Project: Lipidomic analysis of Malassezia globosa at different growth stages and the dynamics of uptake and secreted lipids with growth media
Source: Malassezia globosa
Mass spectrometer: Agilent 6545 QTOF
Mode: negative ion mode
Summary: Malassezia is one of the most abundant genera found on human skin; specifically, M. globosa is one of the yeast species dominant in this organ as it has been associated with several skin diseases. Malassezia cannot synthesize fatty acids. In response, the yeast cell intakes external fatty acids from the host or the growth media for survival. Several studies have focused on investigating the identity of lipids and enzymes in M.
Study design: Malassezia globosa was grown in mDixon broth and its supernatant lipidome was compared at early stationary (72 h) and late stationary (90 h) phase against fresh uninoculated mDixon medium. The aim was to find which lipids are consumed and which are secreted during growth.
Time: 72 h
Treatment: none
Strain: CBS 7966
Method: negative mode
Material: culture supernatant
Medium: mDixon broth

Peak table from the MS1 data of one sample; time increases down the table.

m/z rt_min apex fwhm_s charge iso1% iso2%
159.021 15.82 1.2e3 5 - - -
461.330 15.83 9.3e2 4 - - -
261.042 15.83 9.5e2 3 - - -
501.307 15.85 1.1e3 13 - - -
502.324 15.85 1.0e3 12 - - -
657.395 15.87 2.2e3 5 1 48 -
247.025 15.87 1.5e3 14 - - -
176.020 15.87 1.0e3 8 - - -
202.999 15.87 1.0e3 6 - - -
221.025 15.87 9.7e2 16 - - -
429.304 15.87 1.3e3 34 - - -
1107.277 15.88 1.0e3 5 1 85 80
429.286 15.88 9.7e2 17 - - -
159.021 15.88 9.6e2 2 - - -
221.009 15.88 9.7e2 3 - - -
112.007 15.95 1.4e3 4 - - -
134.865 15.96 1.2e3 5 - - -
248.025 15.96 2.0e3 3 - - -
245.029 15.96 1.0e3 15 - - -
176.005 15.96 1.0e3 7 - - -
219.049 15.97 1.9e3 7 - - -
170.832 15.97 1.7e3 2 - - -
155.017 15.97 1.0e3 3 - - -
231.011 15.98 9.3e2 4 - - -
159.020 15.99 9.9e2 4 - - -
175.874 16.00 1.2e3 6 - - -
119.025 16.00 9.8e2 11 - - -
128.997 16.02 1.2e3 3 - - -
428.308 16.03 9.8e2 14 - - -
262.039 16.04 9.5e2 5 - - -
129.000 16.05 1.3e3 10 - - -
145.049 16.07 1.2e3 6 - - -
128.002 16.07 1.1e3 10 - - -
161.004 16.10 1.3e3 6 - - -
501.307 16.11 1.1e3 8 - - -
609.560 16.11 9.7e2 6 - - -
186.956 16.12 1.0e3 5 - - -
805.983 16.12 9.7e2 5 - - -
231.014 16.13 1.1e3 21 - - -
162.007 16.14 9.9e2 10 - - -
128.998 16.14 1.4e3 9 - - -
474.311 16.14 1.0e3 5 - - -
176.004 16.16 1.1e3 4 - - -
189.022 16.16 1.0e3 5 - - -
659.527 16.16 9.6e2 6 - - -
639.537 16.18 1.2e3 5 - - -
461.331 16.18 1.0e3 13 - - -
239.061 16.18 9.8e2 4 - - -
193.011 16.18 9.7e2 7 - - -
246.064 16.18 1.3e3 6 - - -
109.041 16.19 9.3e2 13 - - -
613.522 16.20 1.0e3 6 - - -
163.003 16.21 1.4e3 2 - - -
517.322 16.21 1.7e3 35 - - -
159.022 16.22 9.7e2 3 - - -
147.064 16.23 1.1e3 5 - - -
105.017 16.24 1.4e3 7 - - -
335.012 16.26 1.4e3 7 - - -
129.003 16.26 1.3e3 6 - - -
154.984 16.27 9.6e2 6 - - -
231.015 16.27 1.3e3 4 - - -
255.233 16.29 1.4e3 3 - - -
116.026 16.31 1.1e3 6 - - -
202.998 16.32 1.1e3 12 - - -
160.010 16.33 1.3e3 2 - - -
218.053 16.36 9.9e2 4 - - -
177.002 16.37 1.6e3 5 - - -
139.007 16.37 1.4e3 6 - - -
145.897 16.37 1.0e3 2 - - -
129.003 16.39 1.6e3 5 - - -
461.331 16.40 1.2e3 9 - - -
160.009 16.40 1.0e3 2 - - -
501.323 16.40 9.8e2 9 - - -
207.011 16.41 1.4e3 8 - - -
201.055 16.43 1.1e3 2 - - -
168.836 16.43 1.1e3 11 - - -
472.314 16.43 1.1e3 7 - - -
186.957 16.44 1.0e3 13 - - -
190.019 16.44 1.6e3 7 - - -
107.025 16.44 1.0e3 4 - - -
119.025 16.45 9.5e2 2 - - -
218.929 16.46 2.2e3 4 - - -
128.998 16.46 1.6e3 11 - - -
145.049 16.47 1.3e3 8 - - -
219.010 16.47 1.1e3 7 - - -
445.319 16.48 1.6e3 8 - - -
239.061 16.48 1.2e3 4 - - -
416.326 16.48 1.2e3 14 - - -
265.149 16.48 1.1e3 8 - - -
415.322 16.49 1.7e3 18 - - -
219.028 16.49 1.3e3 11 - - -
501.309 16.50 1.4e3 9 - - -
559.329 16.50 2.1e3 15 - - -
156.014 16.50 1.8e3 7 - - -
231.012 16.51 1.3e3 3 - - -
462.314 16.51 1.3e3 7 - - -
730.621 16.51 9.9e2 13 - - -
458.318 16.51 9.9e2 15 - - -
443.351 16.52 1.3e3 10 - - -
1176.781 16.52 9.6e2 13 - - -
